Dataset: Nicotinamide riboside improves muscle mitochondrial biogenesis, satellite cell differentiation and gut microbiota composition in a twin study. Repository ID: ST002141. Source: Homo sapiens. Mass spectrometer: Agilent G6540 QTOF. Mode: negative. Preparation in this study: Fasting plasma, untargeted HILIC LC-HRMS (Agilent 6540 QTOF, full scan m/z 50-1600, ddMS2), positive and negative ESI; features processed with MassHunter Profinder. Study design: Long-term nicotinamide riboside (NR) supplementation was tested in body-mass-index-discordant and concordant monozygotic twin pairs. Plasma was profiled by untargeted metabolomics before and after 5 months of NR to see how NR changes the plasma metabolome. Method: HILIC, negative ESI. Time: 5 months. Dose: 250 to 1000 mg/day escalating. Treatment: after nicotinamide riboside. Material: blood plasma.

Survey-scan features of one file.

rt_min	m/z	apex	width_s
0.11	344.986	1.3e3	13
0.16	523.001	1.4e3	12
0.26	296.997	1.4e3	17
0.27	250.997	1.5e3	4
0.29	466.997	1.3e3	12
0.35	426.994	1.4e3	3
0.40	1269.248	2.0e3	2
0.41	1575.330	1.6e3	2
0.42	1021.218	1.0e5	2
0.42	1085.230	8.8e4	2
0.42	1149.242	6.8e4	2
0.42	1213.254	5.5e4	2
0.42	1277.267	4.5e4	2
0.42	1341.279	3.8e4	2
0.42	1405.292	2.9e4	2
0.42	1469.304	2.2e4	2
0.42	1533.318	1.8e4	2
0.42	1597.330	1.3e4	2
0.42	1127.243	7.2e3	2
0.42	985.234	6.2e3	2
0.42	1191.254	6.0e3	2
0.42	1255.270	4.5e3	2
0.42	1319.281	4.4e3	2
0.42	1383.296	3.4e3	2
0.42	1211.238	3.3e3	2
0.42	1447.304	2.4e3	2
0.42	1511.318	2.3e3	2
0.43	701.156	2.2e5	2
0.43	765.168	2.1e5	2
0.43	829.181	1.8e5	2
0.43	637.143	1.6e5	2
0.43	893.193	1.4e5	2
0.43	957.205	1.2e5	2
0.43	573.130	7.1e4	2
0.43	743.168	1.9e4	2
0.43	679.154	1.8e4	2
0.43	807.181	1.8e4	2
0.43	871.193	1.4e4	2
0.43	509.117	1.1e4	2
0.43	935.205	1.0e4	2
0.43	793.196	9.1e3	2
0.43	999.217	9.1e3	2
0.43	729.184	8.9e3	2
0.43	857.209	8.5e3	2
0.43	827.164	7.6e3	2
0.43	1063.229	7.0e3	2
0.43	665.171	6.9e3	2
0.43	891.176	6.8e3	2
0.43	955.188	6.3e3	2
0.43	699.139	6.3e3	2
0.43	763.151	6.1e3	2
0.43	921.222	6.1e3	2
0.43	1019.201	4.9e3	2
0.43	1083.213	4.1e3	2
0.43	1147.226	3.9e3	2
0.43	1113.256	3.2e3	2
0.44	615.142	1.5e4	2
0.44	551.129	8.9e3	2
0.44	417.000	2.4e3	6
0.44	294.988	2.0e3	11
0.44	286.990	1.7e3	7
0.44	428.998	1.4e3	4
0.45	583.257	1.2e5	2
0.45	557.458	4.0e4	2
0.45	595.494	2.9e4	2
0.45	573.453	2.2e4	2
0.45	426.995	2.2e3	3
0.45	368.993	2.1e3	13
0.45	268.988	1.9e3	37
0.45	500.999	1.8e3	7
0.45	344.988	1.8e3	13
0.45	498.999	1.7e3	12
0.45	372.999	1.7e3	20
0.45	683.008	1.7e3	9
0.45	456.996	1.7e3	27
0.45	334.995	1.6e3	7
0.45	388.998	1.6e3	28
0.45	641.007	1.6e3	5
0.45	506.998	1.5e3	17
0.45	304.994	1.5e3	4
0.45	665.009	1.5e3	5
0.45	414.996	1.4e3	34
0.45	571.001	1.4e3	26
0.45	751.006	1.3e3	15
0.45	525.002	1.3e3	2
0.45	320.997	1.3e3	9
0.45	652.996	1.3e3	28
0.45	168.990	1.3e3	7
0.46	593.478	2.0e4	2
0.46	591.463	8.1e3	2
0.46	306.998	2.3e3	10
0.46	490.997	2.2e3	16
0.46	467.001	2.0e3	5
0.46	367.000	1.9e3	4
0.46	400.994	1.9e3	5
0.46	458.994	1.8e3	12
0.46	484.996	1.8e3	20
0.46	512.999	1.7e3	10
0.46	438.997	1.7e3	17
0.46	549.005	1.7e3	6
0.46	394.989	1.7e3	9
0.46	316.999	1.7e3	2
0.46	579.002	1.6e3	21
0.46	284.998	1.6e3	5
0.46	354.991	1.6e3	13
0.46	537.006	1.6e3	5
0.46	543.001	1.5e3	6
0.46	526.998	1.5e3	29
0.46	410.998	1.5e3	9
0.46	617.001	1.4e3	11
0.46	520.996	1.4e3	29
0.46	665.000	1.4e3	43
0.46	402.998	1.4e3	26
0.46	713.003	1.4e3	32
0.46	643.000	1.4e3	24
0.46	625.000	1.4e3	29
0.46	795.005	1.3e3	20
0.46	673.001	1.3e3	26
0.46	593.002	1.3e3	30
0.47	276.993	3.2e3	7
0.47	259.001	2.8e3	5
0.47	390.999	2.6e3	11
0.47	406.995	2.2e3	13
0.47	418.994	2.2e3	29
0.47	226.994	2.2e3	9
0.47	522.999	2.1e3	12
0.47	566.999	1.9e3	10
0.47	399.001	1.9e3	9
0.47	516.999	1.9e3	23
0.47	470.995	1.8e3	24
0.47	549.000	1.8e3	29
0.47	581.001	1.8e3	16
0.47	302.991	1.8e3	10
0.47	481.000	1.8e3	7
0.47	322.995	1.8e3	9
0.47	362.995	1.7e3	7
0.47	505.000	1.7e3	12
0.47	324.994	1.7e3	18
0.47	488.996	1.6e3	22
0.47	291.001	1.6e3	9
0.47	421.001	1.6e3	8
0.47	623.003	1.6e3	15
0.47	502.997	1.6e3	21
0.47	508.995	1.6e3	40
0.47	230.988	1.6e3	10
0.47	699.005	1.6e3	13
0.47	342.991	1.5e3	12
0.47	595.001	1.5e3	25
0.47	444.992	1.5e3	11
0.47	637.006	1.5e3	6
0.47	288.996	1.5e3	7
0.47	252.991	1.5e3	6
0.47	386.997	1.5e3	6
0.47	274.994	1.5e3	29
0.47	697.008	1.5e3	18
0.47	460.999	1.5e3	20
0.47	691.004	1.4e3	13
0.47	352.995	1.4e3	9
0.47	192.990	1.4e3	7
0.47	671.003	1.4e3	10
0.47	741.005	1.4e3	16
0.47	588.996	1.4e3	32
0.47	494.997	1.4e3	18
0.47	250.994	1.3e3	15
0.47	553.002	1.3e3	8
0.47	657.009	1.3e3	5
0.47	442.995	1.3e3	9
0.47	733.005	1.3e3	49
0.47	292.991	1.3e3	12
0.48	293.177	2.3e3	4
0.48	472.999	2.0e3	32
0.48	599.000	2.0e3	14
0.48	336.992	1.8e3	13
0.48	486.998	1.8e3	21
0.48	356.995	1.8e3	15
0.48	474.999	1.8e3	4
0.48	640.999	1.7e3	4
0.48	669.004	1.7e3	24
0.48	530.998	1.6e3	18
0.48	619.002	1.6e3	10
0.48	545.003	1.6e3	13
0.48	627.002	1.6e3	18
0.48	587.002	1.6e3	18
0.48	649.003	1.5e3	30
0.48	535.001	1.5e3	18
0.48	479.000	1.5e3	4
0.48	603.002	1.5e3	10
0.48	761.004	1.5e3	8
0.48	613.002	1.5e3	19
0.48	723.003	1.5e3	8
0.48	558.997	1.5e3	51
0.48	130.993	1.4e3	10
0.48	575.000	1.4e3	9
0.48	667.003	1.4e3	10
0.48	707.005	1.4e3	17
0.48	569.002	1.4e3	10
0.48	685.008	1.3e3	10
0.48	283.000	1.3e3	10
0.48	719.005	1.3e3	39
0.48	747.003	1.3e3	24
0.48	731.005	1.3e3	21
0.49	350.996	1.9e3	6
0.49	318.988	1.8e3	41
0.49	180.990	1.7e3	10
0.49	679.003	1.6e3	24
0.49	280.987	1.5e3	5
0.49	515.000	1.4e3	26
0.49	705.003	1.3e3	21
0.49	763.006	1.3e3	46
0.49	777.006	1.3e3	26
0.49	725.009	1.3e3	7
0.50	213.023	1.2e4	2
0.50	701.001	1.3e3	18
0.51	203.001	2.9e3	4
0.51	482.999	1.6e3	12
0.52	423.005	2.0e3	9
0.52	324.993	1.8e3	28
0.52	568.996	1.4e3	6
0.53	256.987	1.3e3	4
0.54	187.007	7.0e4	2
0.54	419.059	4.4e3	2
0.54	153.020	1.6e3	2
0.55	239.093	1.1e4	2
0.55	172.992	5.3e3	2
0.56	382.996	1.5e3	7
0.57	367.159	2.1e4	2
0.57	978.986	1.5e3	4
0.59	369.174	8.0e3	2
0.59	178.881	5.2e3	6
0.59	180.878	2.8e3	6
0.60	454.996	1.5e3	5
0.64	456.994	1.7e3	6
0.65	179.058	1.0e4	2
0.65	879.592	3.1e3	2
0.65	244.986	2.8e3	7
0.65	810.564	2.7e3	2
0.65	326.989	2.2e3	4
0.65	366.997	1.7e3	28
0.65	426.988	1.5e3	13
0.65	683.004	1.4e3	12
0.65	511.003	1.3e3	7
0.65	695.002	1.3e3	23
0.66	850.560	2.8e4	2
0.66	852.573	1.5e4	2
0.66	854.589	1.1e4	2
0.66	294.985	2.3e3	8
0.66	344.987	1.9e3	12
0.66	226.995	1.9e3	9
0.66	423.002	1.8e3	13
0.66	404.999	1.6e3	15
0.66	334.996	1.5e3	7
0.66	479.000	1.5e3	22
0.66	392.987	1.5e3	4
0.66	291.005	1.4e3	12
0.66	622.997	1.3e3	23
0.66	482.997	1.3e3	39
0.66	569.002	1.3e3	43
0.67	826.559	3.2e4	2
0.67	824.543	1.5e4	2
0.67	828.573	1.5e4	2
0.67	530.998	1.6e3	16
0.67	637.003	1.6e3	32
0.67	438.999	1.5e3	16
0.67	318.992	1.4e3	7
0.67	430.995	1.4e3	40
0.67	535.000	1.3e3	19
0.68	830.589	9.6e3	2
0.68	537.000	1.6e3	24
0.68	394.989	1.6e3	9
0.68	346.994	1.5e3	39
0.68	544.995	1.4e3	4
0.68	587.007	1.4e3	9
0.68	420.994	1.4e3	16
0.68	131.072	1.3e3	2
0.68	336.995	1.3e3	17
0.68	625.006	1.3e3	6
0.68	446.992	1.3e3	11
0.69	802.559	5.1e4	2
0.69	776.544	2.8e3	2
0.69	800.543	2.5e3	3
0.69	440.998	2.2e3	24
0.69	500.997	1.7e3	15
0.69	450.994	1.6e3	4
0.69	421.000	1.5e3	9
0.70	488.996	1.7e3	17
0.70	505.000	1.6e3	34
0.70	473.002	1.6e3	5
0.70	496.997	1.4e3	6
0.70	603.005	1.3e3	7
0.70	378.997	1.3e3	15
0.70	280.986	1.3e3	15
0.71	416.998	1.9e3	10
0.71	314.989	1.5e3	4
0.71	494.995	1.5e3	30
0.71	412.997	1.4e3	18
0.71	474.991	1.3e3	23
0.72	762.508	3.0e3	2
0.73	314.991	1.5e3	47
0.75	356.996	1.9e3	38
0.77	103.040	6.1e3	2
0.78	471.000	1.4e3	12
0.79	117.055	5.8e3	4
0.84	582.993	1.3e3	5
0.90	165.042	1.9e3	2
0.91	428.997	1.3e3	24
0.92	129.056	3.0e4	3
0.95	747.564	3.2e3	7
0.95	815.552	1.4e3	2
0.96	450.992	1.3e3	6
0.97	764.554	7.6e3	4
0.97	762.540	5.0e3	4
0.97	61.989	2.8e3	2
0.97	790.569	1.3e3	3
0.99	736.522	1.4e3	3
1.01	745.548	2.0e3	7
1.01	748.568	1.6e3	6
1.01	296.998	1.4e3	11
1.02	465.000	1.3e3	31
1.02	576.997	1.3e3	36
1.03	112.986	5.6e4	4
1.03	103.040	9.4e3	4
1.03	162.983	3.4e3	4
1.03	144.991	3.3e3	5
1.03	294.986	2.3e3	17
1.03	418.997	2.1e3	5
1.03	368.995	2.1e3	6
1.03	374.993	1.9e3	7
1.03	422.998	1.9e3	20
1.03	384.994	1.9e3	5
1.03	454.999	1.8e3	31
1.03	719.532	1.8e3	4
1.03	386.994	1.8e3	10
1.03	442.995	1.7e3	7
1.03	404.996	1.7e3	13
1.03	302.991	1.6e3	4
1.03	382.996	1.6e3	26
1.03	336.991	1.6e3	17
1.03	130.993	1.5e3	6
1.03	467.000	1.5e3	9
1.03	340.998	1.5e3	6
1.03	510.998	1.5e3	11
1.03	394.994	1.5e3	6
1.03	401.000	1.4e3	7
1.03	616.999	1.4e3	43
1.03	673.003	1.4e3	24
1.03	176.998	1.4e3	6
1.03	648.999	1.4e3	27
1.03	420.997	1.3e3	26
1.03	982.995	1.3e3	7
1.03	554.999	1.3e3	62
1.03	338.998	1.3e3	17
1.03	402.994	1.3e3	9
1.04	178.051	8.3e4	2
1.04	68.996	1.2e4	4
1.04	259.001	2.8e3	4
1.04	194.989	2.5e3	4
1.04	244.988	2.3e3	28
1.04	268.990	1.8e3	6
1.04	350.993	1.8e3	18
1.04	400.994	1.7e3	12
1.04	262.994	1.7e3	4
1.04	456.994	1.6e3	30
1.04	373.000	1.6e3	9
1.04	423.003	1.6e3	10
1.04	536.998	1.6e3	10
1.04	615.003	1.6e3	7
1.04	432.995	1.5e3	46
1.04	436.995	1.5e3	18
1.04	492.993	1.5e3	15
1.04	529.000	1.5e3	15
1.04	230.988	1.5e3	7
1.04	452.997	1.4e3	20
1.04	450.997	1.4e3	7
1.04	584.995	1.4e3	15
1.04	446.999	1.4e3	5
1.04	544.998	1.4e3	12
1.04	538.995	1.4e3	13
1.04	581.000	1.4e3	34
1.04	332.998	1.4e3	18
1.04	515.000	1.4e3	9
1.04	394.987	1.4e3	6
1.04	438.997	1.4e3	29
1.04	516.997	1.4e3	13
1.04	380.995	1.3e3	12
1.04	378.996	1.3e3	10
1.04	669.003	1.3e3	35
1.04	392.993	1.3e3	10
1.04	388.997	1.3e3	8
1.04	487.002	1.3e3	6
1.05	448.307	5.0e3	3
1.05	334.996	2.1e3	7
1.05	484.999	1.6e3	42
1.05	631.000	1.5e3	35
1.05	118.992	1.5e3	7
1.05	322.994	1.4e3	7
1.05	540.993	1.4e3	27
1.05	344.987	1.4e3	17
1.05	415.000	1.3e3	10
1.05	675.009	1.3e3	8
1.06	195.052	3.3e3	3
